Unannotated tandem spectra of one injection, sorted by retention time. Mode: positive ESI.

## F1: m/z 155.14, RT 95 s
     m/z (Th) abundance (%)
        67.12             7
        73.01           100
        91.04            83
        91.14            11
        95.14             9
       109.07            20
       114.08            99
       114.20            16
       132.10            66
       155.31             7

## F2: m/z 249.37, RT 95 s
     m/z (Th) abundance (%)
       139.18             4
       158.25             5
       172.27             6
       187.31            16
       202.29             4
       231.34            12
       249.33             6
       249.37           100
       249.41             8
       249.42             6

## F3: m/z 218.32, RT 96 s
     m/z (Th) abundance (%)
        84.13            52
        98.16            28
       115.09            38
       126.18            60
       140.21            35
       158.24            46
       177.15            60
       182.26            47
       218.33           100
       218.37            41

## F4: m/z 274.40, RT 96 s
     m/z (Th) abundance (%)
       152.22            14
       182.26            12
       200.29            15
       228.35            20
       238.34            10
       274.38             7
       274.40           100
       274.42            59
       274.44            13
       274.45            13

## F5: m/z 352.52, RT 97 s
     m/z (Th) abundance (%)
        74.13            18
        88.16            15
        98.16            13
       160.26            33
       174.29           100
       320.49            11
       335.46            14
       352.53            43
       352.55            35
       352.56            20

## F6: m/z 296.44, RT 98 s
     m/z (Th) abundance (%)
        88.13            25
       178.26             9
       194.31             5
       236.36            13
       238.34            14
       251.19             4
       254.39             4
       296.40             6
       296.44           100
       296.48            44

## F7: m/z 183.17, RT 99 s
     m/z (Th) abundance (%)
        57.00            13
        73.01            22
        91.04            13
       114.08           100
       119.09             7
       123.20             9
       132.11            55
       142.10            12
       155.14             7
       160.13            20

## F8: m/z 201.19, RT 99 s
     m/z (Th) abundance (%)
        81.15            13
        95.18            15
       114.08            19
       116.09            37
       123.20            16
       132.10           100
       150.13            17
       151.22            14
       160.13            28
       201.30            11

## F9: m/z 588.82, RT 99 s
     m/z (Th) abundance (%)
       222.30            58
       224.31            72
       238.34            31
       347.49            34
       488.65            17
       520.71            61
       521.71            21
       552.77            32
       553.77            13
       588.82           100

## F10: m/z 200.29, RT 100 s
     m/z (Th) abundance (%)
        55.99            43
        98.16            48
       115.09           100
       126.18            45
       136.08            40
       140.21            46
       158.24            73
       182.26            54
       200.32            68
       200.34            58

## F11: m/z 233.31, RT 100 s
     m/z (Th) abundance (%)
        74.13            24
        86.18             9
       173.54            11
       187.27            19
       187.33             7
       216.35             8
       233.31            24
       233.32            17
       233.36            66
       233.40           100

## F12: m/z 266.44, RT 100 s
     m/z (Th) abundance (%)
       136.20             7
       188.24            18
       192.24             5
       249.37             5
       266.35            14
       266.37             6
       266.39             5
       266.40            28
       266.44           100
       266.48            12

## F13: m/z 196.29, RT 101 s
     m/z (Th) abundance (%)
        73.01            36
        89.15            23
        90.15            22
        91.04            22
       114.08           100
       132.10            23
       134.22             8
       196.33            11
       196.36            12

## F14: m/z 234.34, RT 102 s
     m/z (Th) abundance (%)
       171.08             4
       189.11            18
       194.12            10
       202.31             4
       212.15            26
       234.34            33
       234.36             5
       234.38           100
       234.40             6
       234.42             6

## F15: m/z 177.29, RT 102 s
     m/z (Th) abundance (%)
        55.99            38
        89.15            94
       115.09            41
       136.08            19
       149.17            82
       163.21            37
       177.24            37
       177.27            28
       177.28           100
       177.29            48

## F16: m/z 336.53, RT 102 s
     m/z (Th) abundance (%)
        99.14             6
       144.24             9
       155.19             6
       160.26             6
       162.27           100
       304.48            37
       319.45             8
       336.48            19
       336.51            50
       336.54            75

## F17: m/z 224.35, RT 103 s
     m/z (Th) abundance (%)
        57.00             9
        93.16            17
        98.07             9
       114.08           100
       132.11            18
       142.10            56
       160.13            23
       165.22            10
       224.35            40
       224.39            47

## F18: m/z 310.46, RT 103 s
     m/z (Th) abundance (%)
       161.26             4
       192.33             3
       236.35             3
       278.40             6
       293.40             5
       310.44             6
       310.46           100
       310.47            32
       310.51            38
       310.55             5

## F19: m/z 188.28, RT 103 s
     m/z (Th) abundance (%)
        60.10            27
        82.15            20
        83.13           100
        84.13            95
        86.15            25
       110.17            25
       111.15            83
       126.18            42
       128.20            96
       170.25            70

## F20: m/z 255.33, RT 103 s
     m/z (Th) abundance (%)
        58.12            11
       130.19            14
       158.24            26
       159.23            52
       176.27            59
       208.25            30
       238.29            41
       255.33            32
       255.39            25
       255.42           100

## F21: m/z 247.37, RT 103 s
     m/z (Th) abundance (%)
        84.13            62
        98.16            53
       104.17            32
       116.19            51
       144.21            46
       173.54            41
       176.27            89
       229.35            73
       247.35            82
       247.39           100

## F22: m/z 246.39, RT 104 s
     m/z (Th) abundance (%)
        84.13            10
        98.16             9
       124.14            10
       168.30             9
       177.15            10
       228.39            10
       246.36            18
       246.38            13
       246.39           100
       246.41            21

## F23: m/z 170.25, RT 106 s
     m/z (Th) abundance (%)
        55.11            25
        60.10            19
        82.15            24
        83.13           100
        84.13            90
        86.15            21
       110.17            29
       111.15            57
       115.09            25
       128.20            70

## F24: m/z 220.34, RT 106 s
     m/z (Th) abundance (%)
        60.10             8
        83.13            19
        84.13            17
       111.15            18
       126.18            12
       128.20            25
       170.25            37
       220.32            11
       220.35           100
       220.39            21

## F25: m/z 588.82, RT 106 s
     m/z (Th) abundance (%)
       222.30            59
       224.31            72
       238.34            30
       347.49            32
       488.65            21
       520.71            57
       521.71            29
       552.77            41
       553.77            11
       588.82           100

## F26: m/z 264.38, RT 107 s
     m/z (Th) abundance (%)
       196.29             4
       200.31             4
       203.30             3
       218.33            11
       228.33             5
       246.36            27
       246.39             3
       264.38           100
       264.42            64
       264.46            13

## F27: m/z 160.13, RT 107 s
     m/z (Th) abundance (%)
        57.00            34
        73.01            26
        91.04            21
       114.08           100
       116.09            17
       132.10            90
       132.21            13
       150.13            17
       160.23            61
       160.27            20

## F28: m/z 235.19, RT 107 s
     m/z (Th) abundance (%)
       113.17            16
       114.08            13
       171.08            32
       189.11            33
       194.12            95
       212.15            27
       217.31            22
       235.34           100
       235.37            29
       235.38            73

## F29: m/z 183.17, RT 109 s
     m/z (Th) abundance (%)
        57.00            13
        73.01            20
        91.04            10
       114.08           100
       119.09             7
       123.20             9
       132.11            53
       142.10            12
       155.14             7
       160.13            20

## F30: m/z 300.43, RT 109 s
     m/z (Th) abundance (%)
       179.30            22
       226.37            12
       240.40             7
       246.39             6
       264.42             7
       282.41            21
       300.43           100
       300.46             7
       300.48            18
       300.51             9

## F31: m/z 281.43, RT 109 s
     m/z (Th) abundance (%)
       136.21             8
       149.24             4
       178.26             4
       236.36             7
       245.37            40
       263.36             5
       263.40            25
       281.39            11
       281.43           100
       281.47             4

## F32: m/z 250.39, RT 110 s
     m/z (Th) abundance (%)
       105.14             6
       204.28             7
       232.31            15
       232.36             6
       250.27             5
       250.33             5
       250.35            28
       250.37            13
       250.39           100
       250.43            29

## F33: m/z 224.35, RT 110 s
     m/z (Th) abundance (%)
        73.01            12
        93.16            23
       114.08           100
       121.18             9
       132.11            53
       142.10            32
       160.13            59
       165.22            14
       224.35            47
       224.39            52

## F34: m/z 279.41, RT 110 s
     m/z (Th) abundance (%)
       149.17            22
       201.25            10
       216.13             7
       219.27            36
       243.35             7
       261.38            17
       279.37           100
       279.41            56
       279.45            13
       279.48             8

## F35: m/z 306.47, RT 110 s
     m/z (Th) abundance (%)
       137.20             6
       138.19             2
       173.55             2
       261.38             3
       265.38             2
       288.44             2
       289.40            10
       306.44            26
       306.47           100
       306.51            24

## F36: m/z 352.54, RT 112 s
     m/z (Th) abundance (%)
        74.13            75
       118.20           100
       142.23            22
       160.26            21
       174.28            39
       320.49            21
       335.46            24
       352.52            57
       352.54            37
       352.56            31

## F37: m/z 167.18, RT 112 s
     m/z (Th) abundance (%)
        57.02             9
        79.13             7
        85.04           100
       103.07            24
       107.19            12
       121.10             8
       135.19            13
       149.24             7
       167.25            17
       167.27             9

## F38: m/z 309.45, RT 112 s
     m/z (Th) abundance (%)
        59.11            21
       135.18            20
       161.26            32
       209.32            15
       236.35            33
       260.37            22
       278.40           100
       292.41            15
       292.48            15
       293.40            53

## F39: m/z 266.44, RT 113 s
     m/z (Th) abundance (%)
       162.24             4
       206.27             4
       222.41             5
       248.34             4
       248.37             5
       266.35             5
       266.37             6
       266.40            41
       266.44           100
       266.47            13

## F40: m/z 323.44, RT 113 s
     m/z (Th) abundance (%)
       111.15            14
       118.20            13
       122.18            14
       129.18            12
       173.54            20
       261.38            13
       305.42            21
       323.44           100
       323.48            91
       323.52            26

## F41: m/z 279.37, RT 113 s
     m/z (Th) abundance (%)
       116.19             8
       136.21            11
       149.17            16
       201.25            10
       219.27            32
       261.38            17
       279.37           100
       279.41            48
       279.45            15
       279.48             7

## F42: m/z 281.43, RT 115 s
     m/z (Th) abundance (%)
       178.26             3
       194.31             2
       236.36             5
       245.37            48
       263.40            26
       281.39             5
       281.43           100
       281.47             2

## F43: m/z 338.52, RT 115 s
     m/z (Th) abundance (%)
        60.10            13
        87.13            15
       130.22            33
       160.26            14
       173.54            15
       306.46            52
       321.43            13
       338.50            41
       338.53           100
       338.57            19

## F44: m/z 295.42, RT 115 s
     m/z (Th) abundance (%)
        69.10            13
        97.12            61
        99.14            14
       109.14            14
       127.16            58
       169.22             9
       187.25           100
       219.30            28
       233.16            17
       247.33            14

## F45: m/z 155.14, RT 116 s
     m/z (Th) abundance (%)
        67.12             9
        73.01           100
        81.15             9
        91.04            92
        95.14            13
       109.07            21
       114.08           100
       114.20            24
       132.10            64
       155.14             8

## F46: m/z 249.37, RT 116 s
     m/z (Th) abundance (%)
        85.04             4
       189.29             5
       203.32             5
       231.34             8
       231.38             5
       232.33             4
       249.33            11
       249.37           100
       249.41            15
       249.44             4

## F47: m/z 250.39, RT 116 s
     m/z (Th) abundance (%)
        88.13             5
       105.14             5
       146.20            18
       176.28             4
       190.31             5
       204.28             8
       232.31            19
       233.32             5
       250.35            24
       250.39           100

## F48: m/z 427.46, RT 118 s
     m/z (Th) abundance (%)
       212.27             3
       213.30             2
       244.32             2
       269.38            41
       270.38             4
       271.40            19
       285.39             4
       299.42             5
       300.43             3
       427.46           100

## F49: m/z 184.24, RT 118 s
     m/z (Th) abundance (%)
        66.10            12
        78.11            15
       106.13            35
       124.24             8
       142.19           100
       152.26            25
       170.21            99
       184.24            36
       184.28             9
       184.32            31

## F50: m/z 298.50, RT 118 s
     m/z (Th) abundance (%)
       126.18            25
       127.16            15
       137.23            12
       168.27            23
       186.30            55
       213.29            13
       280.47            38
       298.42            11
       298.46            59
       298.50           100

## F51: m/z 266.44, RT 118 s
     m/z (Th) abundance (%)
       136.20             8
       162.24            13
       164.31             7
       188.24             9
       206.27             8
       206.32             7
       266.35            15
       266.40            31
       266.44           100
       266.48            18

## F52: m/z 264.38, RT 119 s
     m/z (Th) abundance (%)
        84.13            20
       126.18            27
       137.16            13
       154.20            18
       169.22            31
       172.23            11
       246.36            14
       264.38           100
       264.42            76
       264.46            39

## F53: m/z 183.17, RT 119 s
     m/z (Th) abundance (%)
        57.00            13
        73.01            21
        91.04            11
       114.08           100
       119.09             9
       123.20            11
       124.20            13
       132.10            59
       142.10            10
       160.13            20

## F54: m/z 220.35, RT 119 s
     m/z (Th) abundance (%)
       146.24             4
       160.23             3
       161.24             4
       188.29             3
       202.32             3
       220.31            10
       220.33             5
       220.35           100
       220.37             4
       220.39            19

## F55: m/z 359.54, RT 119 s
     m/z (Th) abundance (%)
        84.16             9
       129.23             7
       227.36            18
       271.40            16
       277.33             9
       300.46             9
       307.38             6
       359.48             8
       359.51            15
       359.54           100

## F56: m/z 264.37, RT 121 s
     m/z (Th) abundance (%)
        84.13            19
       126.18            32
       137.16            12
       154.20            23
       169.22            23
       172.23            12
       246.36            13
       264.38           100
       264.42            99
       264.46            50

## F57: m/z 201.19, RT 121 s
     m/z (Th) abundance (%)
        81.15            21
        95.18            25
       114.08            32
       116.09            36
       123.20            33
       132.10           100
       150.13            19
       151.23            30
       160.13            31
       201.30            16

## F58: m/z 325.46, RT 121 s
     m/z (Th) abundance (%)
        93.13            13
       261.38             9
       279.41            12
       289.41            10
       307.43            26
       308.42            15
       325.43             9
       325.46            86
       325.50           100
       325.54            10

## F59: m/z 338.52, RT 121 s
     m/z (Th) abundance (%)
        74.13            13
        87.13            17
       130.22            45
       146.23            33
       160.26            24
       306.46            66
       338.50            45
       338.51            19
       338.53           100
       338.57            14

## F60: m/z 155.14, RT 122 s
     m/z (Th) abundance (%)
        73.01            80
        91.04            65
        95.14             9
       109.07            10
       109.17             6
       114.08           100
       114.20            19
       132.11            20
       155.22             6
       155.31             9

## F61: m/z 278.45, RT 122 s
     m/z (Th) abundance (%)
       136.21             1
       149.17             2
       214.15             2
       219.27             9
       260.35             2
       261.38             2
       278.38             3
       278.41            17
       278.45           100
       278.49             2

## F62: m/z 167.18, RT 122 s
     m/z (Th) abundance (%)
        57.02             9
        57.09             6
        79.13             7
        85.04           100
       103.07            24
       107.19            10
       121.10             8
       149.24             7
       167.25             8
       167.27             9

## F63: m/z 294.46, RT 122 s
     m/z (Th) abundance (%)
       156.26             4
       212.15             7
       231.22             5
       254.26             4
       276.43             4
       277.39             4
       294.41             3
       294.42            22
       294.46           100
       294.50            31

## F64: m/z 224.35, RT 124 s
     m/z (Th) abundance (%)
        73.01            11
        93.16            27
       114.08           100
       121.18            11
       132.11            56
       142.10            32
       160.13            58
       165.22            15
       224.35            44
       224.39            77

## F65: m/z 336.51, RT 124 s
     m/z (Th) abundance (%)
       173.54            11
       208.34             6
       259.36             6
       291.42             5
       301.42             6
       305.42             5
       319.45            16
       336.48            18
       336.51           100
       336.55            24

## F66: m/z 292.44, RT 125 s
     m/z (Th) abundance (%)
        96.18             6
       159.22             4
       173.54             3
       274.38             3
       274.42            17
       275.38             8
       292.41            15
       292.44           100
       292.48            39
       292.52             3

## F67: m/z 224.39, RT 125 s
     m/z (Th) abundance (%)
        57.00            10
        93.16            24
       114.08           100
       121.18            10
       132.11            15
       142.10            52
       160.13            21
       165.22            16
       224.35            43
       224.39            62

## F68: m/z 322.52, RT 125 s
     m/z (Th) abundance (%)
       123.23             5
       138.19             8
       144.21             2
       173.54             2
       192.37             2
       305.42             5
       322.45             7
       322.46             4
       322.48            22
       322.52           100

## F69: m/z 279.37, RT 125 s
     m/z (Th) abundance (%)
       149.17            21
       201.25            12
       216.13             8
       217.35             6
       219.27            38
       243.35             8
       261.38            13
       279.37           100
       279.41            48
       279.45            56

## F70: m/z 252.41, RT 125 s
     m/z (Th) abundance (%)
       188.10             9
       192.29             8
       194.12             7
       212.15             7
       234.34            44
       252.34             8
       252.36             8
       252.37            44
       252.41           100
       252.45            17

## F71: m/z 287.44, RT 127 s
     m/z (Th) abundance (%)
        83.13            24
        84.13            21
       111.15            43
       118.20            28
       126.18            31
       128.20            37
       170.25           100
       287.42            18
       287.45            19
       287.46            32

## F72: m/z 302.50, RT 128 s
     m/z (Th) abundance (%)
        62.12             6
        81.15             6
       102.19           100
       123.24            29
       302.44             6
       302.48             6
       302.50            77

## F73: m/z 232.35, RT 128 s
     m/z (Th) abundance (%)
        84.13            16
        85.11            31
        98.16            22
        99.14            17
       128.20            20
       138.19            24
       140.21            19
       232.36           100
       232.38            19
       232.40            18

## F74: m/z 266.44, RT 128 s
     m/z (Th) abundance (%)
       164.31             4
       173.54             3
       206.32             3
       222.41             4
       249.37             4
       266.37             7
       266.39             9
       266.40            22
       266.44           100
       266.47            12

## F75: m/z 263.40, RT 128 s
     m/z (Th) abundance (%)
        65.10            27
        95.14             9
       129.14            30
       131.16             9
       173.54             8
       201.23            16
       245.37            18
       263.36            24
       263.40           100
       263.43            13

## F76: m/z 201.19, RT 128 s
     m/z (Th) abundance (%)
        81.15            19
        95.18            25
       114.08            25
       116.09            37
       123.20            36
       132.11           100
       150.13            20
       151.23            25
       160.13            28
       201.30            13

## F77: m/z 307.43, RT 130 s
     m/z (Th) abundance (%)
       173.54             7
       245.37            10
       263.40             7
       275.42            10
       289.40            17
       289.44             7
       290.39             7
       307.43           100
       307.47            52
       307.51            19

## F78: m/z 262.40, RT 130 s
     m/z (Th) abundance (%)
        65.10            10
        95.14             5
       129.14            14
       142.19             9
       173.54             5
       201.23             7
       262.37            16
       262.39            15
       262.40           100
       262.44            39

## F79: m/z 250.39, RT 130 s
     m/z (Th) abundance (%)
       105.14             7
       190.31             5
       204.28             9
       232.31            20
       232.33             6
       232.36             7
       250.33             6
       250.35            22
       250.39           100
       250.43            48

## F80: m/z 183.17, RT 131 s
     m/z (Th) abundance (%)
        57.00            12
        73.01            19
        91.04            11
        95.18             7
       114.08           100
       119.09             8
       123.20            12
       132.11            54
       142.10            11
       160.13            19

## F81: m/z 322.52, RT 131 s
     m/z (Th) abundance (%)
       123.23             4
       173.54             3
       192.37             3
       304.49             2
       305.42             4
       305.45             2
       322.45             7
       322.47             3
       322.48            15
       322.52           100

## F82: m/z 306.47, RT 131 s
     m/z (Th) abundance (%)
        96.18            15
       137.20             3
       173.54             3
       228.36             4
       256.39             4
       274.42            19
       289.40             5
       306.44            13
       306.47           100
       306.51            24

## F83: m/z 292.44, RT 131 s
     m/z (Th) abundance (%)
        96.18             5
       173.54             3
       228.36             2
       246.39             2
       274.38             3
       274.41            18
       275.38             4
       292.41            15
       292.44           100
       292.48            52

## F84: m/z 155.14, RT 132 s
     m/z (Th) abundance (%)
        67.12            10
        73.01            80
        91.04            54
        95.14             9
       109.17             9
       114.08           100
       114.20            17
       132.10            23
       155.22            18
       155.31             8

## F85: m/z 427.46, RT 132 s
     m/z (Th) abundance (%)
        71.16             3
       111.15             4
       129.18             4
       241.36             3
       269.38            41
       270.38             5
       271.40            17
       299.42             6
       427.46           100
       427.59             3

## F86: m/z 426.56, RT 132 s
     m/z (Th) abundance (%)
       212.27             6
       213.30             6
       253.37             6
       269.38           100
       271.40            48
       285.39            11
       299.42            15
       300.43             7
       409.52             5
       426.60             6

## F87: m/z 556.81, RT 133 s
     m/z (Th) abundance (%)
        83.13             9
       124.20            30
       142.23             9
       173.54            44
       173.55            12
       174.29           100
       409.77             7
       521.65             9
       556.76             8
       556.81            13

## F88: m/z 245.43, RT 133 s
     m/z (Th) abundance (%)
        69.14            16
        79.13             7
        96.18            11
       114.20           100
       132.23            24
       227.40            14
       228.39            66
       245.37            11
       245.41            17
       245.43            85

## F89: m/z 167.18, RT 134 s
     m/z (Th) abundance (%)
        57.02             8
        79.13             9
        85.04           100
        93.16             7
       103.07            26
       107.19            10
       121.10            12
       139.21             8
       149.24             7
       167.27            11

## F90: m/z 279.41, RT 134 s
     m/z (Th) abundance (%)
       149.17            21
       201.25            10
       216.13             8
       217.35             6
       219.27            37
       261.38            16
       279.37           100
       279.41            65
       279.45            12
       279.45            12

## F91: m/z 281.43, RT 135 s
     m/z (Th) abundance (%)
       173.54             7
       176.28             7
       193.32            12
       194.31             6
       237.36             6
       245.37            16
       263.40            21
       281.39            14
       281.43           100
       281.47            12

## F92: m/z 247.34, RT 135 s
     m/z (Th) abundance (%)
       155.24            16
       157.22            52
       174.25            19
       201.29            70
       229.31            18
       229.32            68
       247.34            82
       247.35           100
       247.39            43
       247.43            26

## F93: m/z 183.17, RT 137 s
     m/z (Th) abundance (%)
        57.00            13
        73.01            20
        91.04            11
       114.08           100
       119.09             8
       123.20            16
       132.10            56
       142.10            12
       155.14             8
       160.13            19

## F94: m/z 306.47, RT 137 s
     m/z (Th) abundance (%)
        96.18            17
       137.20             4
       228.36             3
       256.39             3
       258.37             3
       274.42            20
       289.40             4
       306.44            15
       306.47           100
       306.51            21

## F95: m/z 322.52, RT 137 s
     m/z (Th) abundance (%)
        71.12             2
       123.23             5
       192.36             2
       304.49             2
       305.42             4
       305.45             2
       322.45             6
       322.46             3
       322.48            16
       322.52           100

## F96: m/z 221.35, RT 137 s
     m/z (Th) abundance (%)
       112.08             4
       146.23            11
       163.25             9
       164.26             7
       175.30            15
       188.28             5
       203.32            26
       221.31             9
       221.35           100
       221.38             4

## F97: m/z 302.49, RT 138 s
     m/z (Th) abundance (%)
        62.12             7
        81.15             7
       102.19           100
       123.24            30
       186.21            10
       257.31             6
       302.44             5
       302.48            10
       302.50            83
       302.52             6

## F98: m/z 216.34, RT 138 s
     m/z (Th) abundance (%)
        98.16           100
       113.17            32
       124.20            27
       125.18            20
       140.21            55
       142.23            22
       156.26            38
       166.25            17
       184.28            18
       216.34            84

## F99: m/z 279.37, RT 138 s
     m/z (Th) abundance (%)
       149.17            18
       201.25            12
       216.13             7
       219.27            35
       233.36             4
       261.38            10
       262.37             4
       279.37           100
       279.41            52
       279.45            11

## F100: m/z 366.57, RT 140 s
     m/z (Th) abundance (%)
        99.14            14
       126.22            16
       173.54            15
       174.29            40
       349.45            14
       349.49            27
       366.48            17
       366.52            34
       366.55           100
       366.58            77

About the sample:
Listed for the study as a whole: Synechococcus, environmental samples
Acquired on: Orbitrap ID-X
Preparation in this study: Solid-phase extraction (PPL) of marine DOM and algal extracts; LC-MS/MS on Orbitrap ID-X, positive mode, data-dependent MS2.
Study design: Interlaboratory comparison of LC-MS analysis of marine dissolved organic matter and algal extracts. Samples include algal extracts (A), a mixture (M), and dilutions/mixtures thereof, with blanks and QC mixes measured in triplicate in positive mode.
Run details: material: marine dissolved organic matter; extract: PPL solid-phase extraction; method: Orbitrap ID-X, positive mode, MS2
Dataset: DOM Interlab-LCMS 2021 - lab13
Tags: DOM, Interlab study
Repository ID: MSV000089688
